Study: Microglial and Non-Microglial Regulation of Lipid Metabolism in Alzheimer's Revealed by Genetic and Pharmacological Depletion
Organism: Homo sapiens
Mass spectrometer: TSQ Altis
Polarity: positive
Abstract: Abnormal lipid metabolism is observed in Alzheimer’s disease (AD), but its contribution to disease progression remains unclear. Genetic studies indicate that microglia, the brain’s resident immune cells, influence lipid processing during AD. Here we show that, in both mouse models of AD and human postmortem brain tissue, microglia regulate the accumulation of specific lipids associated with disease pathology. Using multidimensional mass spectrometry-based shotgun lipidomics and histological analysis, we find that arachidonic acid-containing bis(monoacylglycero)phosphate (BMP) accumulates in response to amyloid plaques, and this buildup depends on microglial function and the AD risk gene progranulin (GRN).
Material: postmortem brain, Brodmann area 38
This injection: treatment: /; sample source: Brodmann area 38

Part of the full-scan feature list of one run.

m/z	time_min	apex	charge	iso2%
388.2	0.03	1.1e6	-	-
293.1	0.04	7.5e6	-	-
441.2	0.04	1.9e6	-	-
292.2	0.04	1.6e6	-	-
386.2	0.04	1.1e6	-	-
449.2	0.05	3.4e6	1	-
586.4	0.07	1.6e6	-	-
402.2	0.07	1.2e6	-	-
496.3	0.07	9.6e5	-	-
423.2	0.08	1.4e6	-	-
490.3	0.08	1.0e6	-	-
491.3	0.08	7.6e5	-	-
568.5	0.08	6.5e5	-	-
552.7	0.08	4.9e5	-	-
383.2	0.09	2.2e6	-	-
487.3	0.09	1.6e6	1	-
384.2	0.09	1.4e6	-	-
318.1	0.09	1.3e6	-	-
486.3	0.09	1.1e6	-	-
572.9	0.09	7.2e5	-	-
492.3	0.09	4.1e5	-	-
200.2	0.11	1.4e6	-	-
430.3	0.11	7.2e5	-	-
540.3	0.11	6.9e5	-	-
549.8	0.11	5.1e5	-	-
509.3	0.12	1.8e6	-	-
571.7	0.12	6.0e5	-	-
444.2	0.12	5.9e5	-	-
432.2	0.13	9.6e5	-	-
431.2	0.13	6.7e5	-	-
458.2	0.13	5.7e5	-	-
463.3	0.16	1.7e6	-	-
464.2	0.16	1.7e6	-	-
462.3	0.16	5.9e5	-	-
591.9	0.17	1.4e6	-	-
588.9	0.17	8.4e5	-	-
392.2	0.19	1.4e6	-	-
318.2	0.19	1.1e6	-	-
593.9	0.19	5.3e5	-	-
226.0	0.20	8.5e5	-	-
